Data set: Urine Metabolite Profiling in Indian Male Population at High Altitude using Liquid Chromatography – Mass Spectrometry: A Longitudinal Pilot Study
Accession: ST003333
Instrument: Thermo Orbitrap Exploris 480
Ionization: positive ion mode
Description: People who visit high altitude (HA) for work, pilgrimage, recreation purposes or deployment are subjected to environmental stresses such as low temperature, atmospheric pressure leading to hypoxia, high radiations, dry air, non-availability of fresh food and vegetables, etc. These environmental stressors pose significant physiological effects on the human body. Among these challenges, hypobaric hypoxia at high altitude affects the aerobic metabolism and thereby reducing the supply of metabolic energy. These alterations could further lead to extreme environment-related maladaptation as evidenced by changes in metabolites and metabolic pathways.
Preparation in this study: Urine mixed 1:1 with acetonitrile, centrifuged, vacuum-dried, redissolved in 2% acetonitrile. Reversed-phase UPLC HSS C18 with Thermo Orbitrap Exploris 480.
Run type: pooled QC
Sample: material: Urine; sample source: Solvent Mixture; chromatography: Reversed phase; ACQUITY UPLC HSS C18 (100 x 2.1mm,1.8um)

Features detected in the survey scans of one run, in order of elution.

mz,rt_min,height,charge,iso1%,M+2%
269.212,6.92,2.2e6,-,-,-
251.201,6.92,2.1e6,-,-,-
329.196,6.92,1.9e6,-,-,-
145.101,6.92,1.9e6,-,-,-
478.266,6.93,1.2e7,1,21,-
295.166,6.93,9.3e6,1,19,-
448.255,6.93,9.2e6,-,-,-
515.225,6.93,8.9e6,-,-,-
422.203,6.93,8.3e6,-,-,-
267.123,6.93,8.0e6,-,-,-
496.276,6.93,7.6e6,-,-,-
276.163,6.93,5.8e6,-,-,-
324.181,6.93,5.6e6,-,-,-
219.138,6.93,5.2e6,-,-,-
286.165,6.93,4.3e6,-,-,-
289.165,6.93,4.2e6,-,-,-
268.155,6.93,3.3e6,-,-,-
341.196,6.93,3.3e6,-,-,-
359.207,6.93,3.1e6,-,-,-
454.229,6.93,2.6e6,-,-,-
272.186,6.93,2.2e6,-,-,-
392.229,6.93,1.9e6,-,-,-
433.208,6.95,9.6e6,1,17,-
493.240,6.95,7.5e6,-,-,-
415.197,6.95,6.9e6,1,23,-
550.323,6.95,3.6e6,-,-,-
229.144,6.95,3.5e6,-,-,-
372.202,6.95,3.0e6,-,-,-
295.202,6.95,2.8e6,-,-,-
370.223,6.95,1.9e6,-,-,-
345.191,6.95,1.9e6,-,-,-
429.213,6.97,1.1e7,-,-,-
446.239,6.97,1.1e7,-,-,-
463.193,6.97,8.3e6,-,-,-
451.195,6.97,7.3e6,-,-,-
522.292,6.97,4.9e6,-,-,-
423.166,6.97,4.2e6,-,-,-
201.128,6.97,4.1e6,-,-,-
367.223,6.97,3.3e6,-,-,-
430.208,6.97,2.8e6,-,-,-
455.190,6.97,2.2e6,-,-,-
358.223,6.97,2.2e6,-,-,-
249.113,6.99,8.7e6,-,-,-
602.300,6.99,8.4e6,-,-,-
226.371,6.99,7.6e6,-,-,-
360.275,6.99,4.7e6,-,-,-
342.228,6.99,4.2e6,-,-,-
553.228,6.99,2.2e6,-,-,-
619.396,7.00,7.2e6,-,-,-
313.210,7.00,5.9e6,-,-,-
504.191,7.00,2.8e6,-,-,-
146.081,7.00,2.0e6,-,-,-
241.180,7.02,1.3e7,-,-,-
149.024,7.02,8.0e6,-,-,-
245.092,7.02,7.1e6,-,-,-
381.191,7.02,5.0e6,-,-,-
241.144,7.02,4.7e6,-,-,-
525.270,7.02,4.4e6,-,-,-
333.207,7.02,3.9e6,-,-,-
524.250,7.02,3.2e6,-,-,-
362.126,7.02,3.0e6,-,-,-
478.302,7.02,2.2e6,-,-,-
197.154,7.02,2.2e6,-,-,-
540.303,7.02,1.8e6,-,-,-
457.205,7.04,9.0e6,-,-,-
201.132,7.04,8.4e6,-,-,-
246.153,7.04,7.3e6,-,-,-
632.365,7.04,7.2e6,-,-,-
456.187,7.04,6.3e6,1,27,-
249.149,7.04,5.1e6,-,-,-
205.159,7.04,4.9e6,-,-,-
499.193,7.04,3.9e6,-,-,-
886.465,7.04,3.9e6,-,-,-
125.096,7.04,3.7e6,-,-,-
444.297,7.04,3.6e6,-,-,-
441.224,7.04,3.1e6,-,-,-
374.218,7.04,3.0e6,-,-,-
376.197,7.04,2.3e6,-,-,-
461.239,7.04,1.9e6,-,-,-
490.265,7.05,1.6e7,1,24,-
130.065,7.05,1.1e7,-,-,-
386.254,7.05,1.0e7,-,-,-
489.270,7.05,8.0e6,-,-,-
365.233,7.05,7.9e6,-,-,-
558.292,7.05,7.5e6,-,-,-
442.208,7.05,6.3e6,-,-,-
424.201,7.05,5.7e6,-,-,-
428.192,7.05,4.9e6,-,-,-
374.164,7.05,4.9e6,-,-,-
325.202,7.05,3.9e6,-,-,-
425.182,7.05,3.9e6,-,-,-
520.276,7.05,3.8e6,-,-,-
290.179,7.05,3.6e6,-,-,-
267.196,7.05,3.4e6,-,-,-
343.212,7.05,3.1e6,-,-,-
372.239,7.05,2.3e6,-,-,-
402.286,7.07,1.1e7,-,-,-
322.165,7.07,1.1e7,-,-,-
532.222,7.07,8.1e6,-,-,-
500.286,7.07,7.7e6,-,-,-
444.224,7.07,7.3e6,1,28,-
424.219,7.07,6.6e6,-,-,-
494.239,7.07,6.6e6,-,-,-
653.401,7.07,6.0e6,-,-,-
215.143,7.07,5.8e6,-,-,-
370.259,7.07,5.3e6,-,-,-
149.060,7.07,4.3e6,-,-,-
534.291,7.07,4.0e6,-,-,-
335.222,7.07,3.4e6,-,-,-
270.170,7.07,3.1e6,-,-,-
487.255,7.07,2.3e6,-,-,-
574.196,7.07,2.3e6,-,-,-
434.203,7.07,2.1e6,-,-,-
503.225,7.07,2.0e6,-,-,-
360.239,7.07,1.7e6,-,-,-
462.234,7.09,9.8e6,1,37,-
398.254,7.09,7.3e6,1,24,-
310.183,7.09,6.2e6,1,35,-
203.143,7.09,4.0e6,-,-,-
397.186,7.09,3.7e6,-,-,-
500.250,7.09,2.9e6,-,-,-
360.185,7.09,2.4e6,-,-,-
213.149,7.10,1.3e7,-,-,-
251.128,7.10,1.1e7,1,18,-
295.166,7.10,9.2e6,-,-,-
382.260,7.10,5.8e6,-,-,-
273.182,7.10,5.4e6,-,-,-
634.381,7.10,4.7e6,-,-,-
270.153,7.10,3.8e6,-,-,-
373.186,7.10,3.5e6,-,-,-
505.240,7.10,3.1e6,-,-,-
382.171,7.10,3.0e6,-,-,-
511.284,7.12,9.6e6,-,-,-
332.244,7.12,8.1e6,-,-,-
527.286,7.12,6.3e6,-,-,-
446.203,7.12,6.3e6,-,-,-
334.202,7.12,4.4e6,-,-,-
163.112,7.12,2.1e6,-,-,-
169.123,7.12,1.8e6,-,-,-
588.339,7.12,1.7e6,-,-,-
416.156,7.13,1.4e7,1,22,-
472.219,7.13,1.3e7,1,16,-
415.197,7.13,8.6e6,-,-,-
460.219,7.13,7.6e6,-,-,-
360.275,7.13,5.9e6,1,29,-
268.101,7.13,5.7e6,-,-,-
207.102,7.13,4.6e6,-,-,-
223.097,7.13,3.1e6,-,-,-
453.210,7.13,2.8e6,-,-,-
392.192,7.13,2.8e6,-,-,-
318.210,7.13,2.7e6,-,-,-
145.101,7.13,2.5e6,-,-,-
388.270,7.13,2.1e6,-,-,-
404.192,7.15,1.7e7,1,22,-
292.158,7.15,8.7e6,-,-,-
476.192,7.15,4.6e6,-,-,-
290.143,7.15,3.6e6,-,-,-
261.185,7.15,3.1e6,-,-,-
492.281,7.15,2.7e6,-,-,-
361.186,7.15,2.5e6,-,-,-
283.191,7.15,2.3e6,-,-,-
355.212,7.15,2.1e6,-,-,-
418.244,7.15,1.8e6,-,-,-
546.256,7.17,1.7e7,1,22,-
145.065,7.17,7.5e6,-,-,-
544.313,7.17,6.3e6,-,-,-
220.097,7.17,5.8e6,-,-,-
466.317,7.17,5.0e6,-,-,-
473.239,7.17,5.0e6,-,-,-
478.208,7.17,4.9e6,-,-,-
372.275,7.17,4.7e6,-,-,-
295.155,7.17,3.7e6,-,-,-
353.196,7.17,3.5e6,-,-,-
645.399,7.17,3.2e6,-,-,-
335.186,7.17,2.9e6,-,-,-
181.086,7.17,2.9e6,-,-,-
277.144,7.17,2.7e6,-,-,-
293.212,7.17,2.3e6,-,-,-
177.164,7.17,2.0e6,-,-,-
337.202,7.17,1.9e6,-,-,-
626.355,7.17,1.8e6,-,-,-
435.223,7.18,1.6e7,-,-,-
399.202,7.18,1.2e7,-,-,-
498.271,7.18,9.5e6,-,-,-
241.180,7.18,7.4e6,-,-,-
259.191,7.18,6.5e6,-,-,-
261.113,7.18,6.1e6,-,-,-
558.292,7.18,4.7e6,-,-,-
247.170,7.18,4.6e6,-,-,-
471.260,7.18,4.4e6,-,-,-
532.313,7.18,4.1e6,-,-,-
279.123,7.18,3.3e6,-,-,-
185.118,7.18,3.2e6,-,-,-
525.311,7.18,3.1e6,-,-,-
525.271,7.18,2.7e6,-,-,-
645.383,7.18,2.7e6,-,-,-
187.148,7.18,2.3e6,-,-,-
275.201,7.18,2.2e6,-,-,-
369.192,7.18,2.2e6,-,-,-
273.185,7.18,1.9e6,-,-,-
